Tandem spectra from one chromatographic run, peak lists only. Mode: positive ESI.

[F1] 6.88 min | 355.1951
[209.1287,1000],
[342.4201,936],
[117.0679,872],
[310.3293,574],
[327.0298,489],
[348.8693,426],
[348.8953,319],
[351.9989,276]

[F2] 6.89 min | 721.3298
[163.0856,1000],
[124.1199,953],
[134.9956,938],
[470.1639,797],
[152.9866,781],
[331.1638,781],
[184.8901,703],
[602.7935,656],
[482.6788,641],
[522.7832,625],
[175.0971,594],
[296.8614,594],
[671.6774,562],
[177.0831,547],
[373.1657,516],
[192.0621,500],
[719.5052,500],
[378.2772,484]

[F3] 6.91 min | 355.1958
[332.6541,1000],
[151.0750,925],
[157.8545,623],
[353.3594,604],
[185.0797,547],
[219.2114,547],
[351.7227,396]

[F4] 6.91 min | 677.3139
[135.0026,1000],
[499.3440,922],
[252.8799,902],
[129.9859,882],
[540.3941,863],
[210.8996,823],
[385.1754,823],
[322.8575,804],
[108.0495,784],
[277.9560,784],
[346.7797,784],
[513.7670,784],
[587.3167,745],
[311.2451,725],
[339.9902,725],
[674.7708,725],
[481.2677,706],
[675.4017,706]

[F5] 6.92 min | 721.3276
[395.0694,1000],
[520.6741,960],
[192.9375,880],
[557.7841,820],
[517.0247,800],
[447.9115,740],
[687.9452,740],
[718.6347,740],
[343.2383,680],
[518.7781,680],
[372.1708,660],
[374.3047,640],
[482.3948,640],
[531.4100,640],
[201.0997,620],
[413.8440,620],
[222.9073,600],
[618.8928,600]

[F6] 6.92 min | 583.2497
[197.1567,1000],
[222.9518,849],
[244.8427,849],
[175.0366,830],
[581.3156,830],
[553.2621,792],
[107.9688,774],
[366.1367,774],
[391.2298,774],
[581.3806,774],
[186.8927,755],
[388.2516,679],
[243.9342,660],
[245.1106,642],
[247.1745,623],
[580.3409,623],
[335.1634,604],
[469.2323,604]

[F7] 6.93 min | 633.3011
[462.0219,1000],
[371.1502,930],
[598.4089,930],
[610.3815,877],
[185.0309,807],
[256.2363,807],
[381.3065,807],
[397.9228,790],
[513.2124,790],
[249.8948,772],
[599.8752,772],
[226.9476,754],
[437.2374,754],
[229.1065,719],
[270.9629,719],
[470.2417,719],
[158.9667,684],
[357.1519,649]

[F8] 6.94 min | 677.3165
[112.9594,1000],
[133.0855,923],
[427.0700,923],
[540.0657,923],
[157.8470,846],
[106.9784,808],
[451.0888,789],
[608.1856,789],
[401.9307,769],
[436.8607,769],
[471.1528,769],
[648.3834,769],
[361.2823,750],
[373.2351,750],
[296.8958,731],
[653.3492,712],
[233.9031,693],
[261.0308,693]

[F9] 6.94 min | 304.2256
[212.2348,1000],
[261.1466,624],
[239.1093,538],
[118.0800,505],
[154.0667,505],
[162.9002,441],
[107.0711,387],
[213.2502,355]

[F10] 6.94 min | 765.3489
[252.8768,1000],
[279.0843,619],
[584.7969,554],
[371.1652,532],
[598.7400,522],
[470.3237,500],
[362.1264,489],
[301.2186,478],
[158.9617,435],
[262.0898,413],
[762.1262,413],
[643.8911,402],
[369.2356,370],
[385.1754,370],
[431.3457,359],
[438.8555,359],
[760.6983,359],
[297.1016,348]

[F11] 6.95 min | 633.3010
[269.8567,1000],
[416.2199,1000],
[184.8902,938],
[311.2626,875],
[253.9920,854],
[554.7751,854],
[457.2046,834],
[181.0674,813],
[567.1390,771],
[280.1602,708],
[158.9641,688],
[216.9190,667],
[186.8737,646],
[451.1944,646],
[548.3576,625],
[550.2841,625],
[565.9832,625],
[437.2305,604]

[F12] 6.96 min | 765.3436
[652.7082,1000],
[279.0834,957],
[762.5766,957],
[291.1591,935],
[387.1346,891],
[423.8760,869],
[546.3461,869],
[610.6764,869],
[235.0947,826],
[731.6038,804],
[134.9957,739],
[283.2802,739],
[463.1090,739],
[511.3249,718],
[587.3937,718],
[692.0803,718],
[369.8017,696],
[427.1316,696]

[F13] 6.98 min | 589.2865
[107.9646,1000],
[184.8829,918],
[98.0615,820],
[255.1636,803],
[365.1470,787],
[449.1757,787],
[163.1465,738],
[383.7936,738],
[394.2072,738],
[321.2180,721],
[334.2311,721],
[499.3614,721],
[513.7577,688],
[445.7530,672],
[142.9388,639],
[225.1621,639],
[158.9627,606],
[272.3305,606]

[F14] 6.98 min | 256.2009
[224.1241,1000],
[102.0930,926],
[116.1084,889],
[158.1521,833],
[214.2102,833],
[252.9494,722],
[210.2064,592]

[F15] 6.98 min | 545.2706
[127.0998,1000],
[174.0898,825],
[184.8873,778],
[165.9369,762],
[542.8346,682],
[456.3452,667],
[500.2736,650],
[193.0515,635],
[210.0535,619],
[209.0509,603],
[233.9729,603],
[289.1419,587],
[201.0065,555],
[407.2345,540],
[243.9496,524],
[294.7220,508],
[543.2706,508],
[543.3587,508]

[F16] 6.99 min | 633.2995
[158.9615,1000],
[301.1355,809],
[226.9518,735],
[569.3163,735],
[442.1718,691],
[315.8828,677],
[377.7972,647],
[385.1751,647],
[586.6364,647],
[313.1861,633],
[295.1903,559],
[277.1931,515],
[128.9554,500],
[269.8598,486],
[439.3306,471],
[420.2858,441],
[481.1494,441],
[497.1136,441]

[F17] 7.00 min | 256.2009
[102.0936,1000],
[107.0854,623],
[152.1360,408],
[177.1625,392],
[199.1204,361],
[128.1102,354],
[172.1651,354],
[214.2218,354],
[150.9575,308],
[189.1163,308],
[252.8639,269],
[194.1081,254],
[135.1089,238],
[183.1002,238],
[191.8745,185],
[225.0159,77],
[187.9430,38]

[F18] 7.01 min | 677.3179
[333.1332,1000],
[168.9215,845],
[609.3441,810],
[431.8292,793],
[616.3600,776],
[158.9583,758],
[260.9278,741],
[176.0332,724],
[175.0260,690],
[394.7725,672],
[566.2907,672],
[183.0625,638],
[133.0877,621],
[548.1616,621],
[407.2506,603],
[431.7506,603],
[134.9933,586],
[185.8846,586]

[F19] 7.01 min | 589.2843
[184.8928,1000],
[310.3082,912],
[257.2661,877],
[509.7058,790],
[262.0703,719],
[376.7188,702],
[560.3342,702],
[134.8823,667],
[492.3240,667],
[562.3571,667],
[587.5575,649],
[280.8300,597],
[545.3610,597],
[561.9796,579],
[321.8676,544],
[371.1500,544],
[587.3694,526],
[334.2784,509]

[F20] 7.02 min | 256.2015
[116.9688,1000],
[139.1125,1000],
[126.9653,846],
[157.9785,846],
[113.9833,827],
[121.9433,731],
[146.9595,731],
[102.0890,712],
[117.9524,712],
[158.1496,712],
[167.0746,712],
[130.9656,673],
[194.0004,635],
[145.9623,615],
[148.9494,615],
[220.1110,615],
[98.9544,538],
[128.1116,462]

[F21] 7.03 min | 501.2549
[255.1986,1000],
[345.6871,733],
[189.0510,683],
[184.9010,650],
[213.8638,617],
[399.6912,600],
[280.2668,583],
[479.1741,533],
[259.9418,483],
[262.8377,483],
[301.2012,483],
[440.3206,450],
[217.1008,433],
[372.1898,416],
[499.3794,400],
[497.1271,383],
[446.4888,367],
[485.8891,350]

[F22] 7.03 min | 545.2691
[223.0944,1000],
[252.0734,871],
[184.8815,758],
[452.3831,726],
[209.0481,710],
[151.9716,678],
[179.0670,661],
[308.9145,661],
[468.4694,661],
[543.4100,661],
[349.1832,645],
[193.0452,629],
[424.1423,629],
[239.0961,613],
[326.9650,613],
[400.2803,613],
[158.9616,597],
[267.0620,581]

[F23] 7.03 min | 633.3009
[236.1578,1000],
[302.2245,982],
[186.8848,944],
[165.0843,906],
[421.2821,887],
[158.9691,868],
[231.9529,849],
[301.1405,811],
[324.8492,755],
[404.9886,755],
[227.9481,717],
[261.1111,699],
[350.1343,680],
[242.9219,661],
[318.8505,661],
[631.3523,642],
[631.4373,642],
[247.8382,623]

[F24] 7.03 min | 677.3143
[158.9691,1000],
[256.1119,899],
[347.2519,780],
[465.1884,712],
[648.3173,712],
[313.2919,695],
[184.8928,678],
[675.4738,678],
[154.9697,661],
[135.0026,610],
[200.8683,610],
[321.2360,610],
[639.2430,610],
[279.2215,593],
[378.9278,593],
[547.0627,593],
[648.3730,577],
[453.1750,559]

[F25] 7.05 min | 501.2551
[219.0817,1000],
[221.0391,746],
[136.9753,727],
[184.8874,727],
[240.1597,727],
[304.1200,709],
[125.0574,673],
[201.0658,637],
[237.8920,637],
[413.2044,600],
[205.0703,582],
[101.0781,546],
[407.3672,546],
[449.2180,473],
[463.1689,455],
[499.7130,437],
[442.4106,255]

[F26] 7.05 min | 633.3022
[284.7999,1000],
[125.0952,980],
[305.1413,942],
[511.3158,883],
[243.8502,843],
[301.1324,824],
[344.8033,824],
[316.2402,784],
[207.9934,765],
[356.2271,745],
[550.9611,745],
[565.1260,745],
[215.9732,725],
[329.8937,725],
[525.6904,725],
[599.8604,706],
[216.9219,687],
[548.8470,687]

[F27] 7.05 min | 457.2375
[371.1562,1000],
[455.5507,897],
[261.1272,880],
[383.3611,759],
[199.1542,741],
[342.1329,707],
[332.2258,690],
[199.0840,638],
[228.9679,638],
[385.3940,638],
[156.9057,603],
[243.0739,569],
[339.3262,569],
[441.9879,569],
[353.3631,552],
[192.0621,534],
[128.0012,517],
[433.1952,517]

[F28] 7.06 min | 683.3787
[680.4216,1000],
[679.4228,561],
[681.4316,338],
[309.9753,331],
[226.9396,325],
[353.2624,325],
[172.1077,306],
[427.2837,299],
[681.3839,299],
[264.2626,293],
[265.9444,293],
[319.1455,293],
[158.9616,274],
[395.9282,255],
[318.2076,248],
[623.4759,248],
[129.9836,236],
[679.2862,236]

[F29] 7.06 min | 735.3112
[226.9426,1000],
[291.3425,821],
[550.1252,806],
[179.0694,701],
[310.3012,671],
[504.5384,597],
[643.0831,597],
[123.9404,567],
[464.1888,567],
[385.1791,552],
[413.4351,552],
[446.7917,552],
[622.4079,537],
[327.1846,507],
[365.1091,492],
[283.2667,477],
[670.3473,477],
[679.4191,477]

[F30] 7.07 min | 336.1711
[224.1278,1000],
[195.0880,313],
[225.1328,201],
[150.0917,168],
[152.1071,95],
[136.1127,88],
[110.0971,70],
[194.0806,67],
[196.0918,65],
[165.0928,51],
[151.0926,37],
[108.0792,28],
[136.0453,25],
[154.0828,24],
[109.1009,23],
[115.9102,23],
[127.0775,23],
[137.0969,23]

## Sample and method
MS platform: maXis
Preparation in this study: Compounds diluted from 10 mM DMSO stock into methanol to 10 µM; Kinetex C18 column, 7 min water-acetonitrile gradient with 0.1% formic acid, Bruker maXis qTOF, positive ESI, data-dependent MS/MS.
Extract: methanol
Run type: standard
Material: BREVICARINE
Method: Bruker maXis qTOF, C18, positive ESI, data-dependent MS/MS
Data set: Pretwick Phytochemical Library (NIH)
Accession: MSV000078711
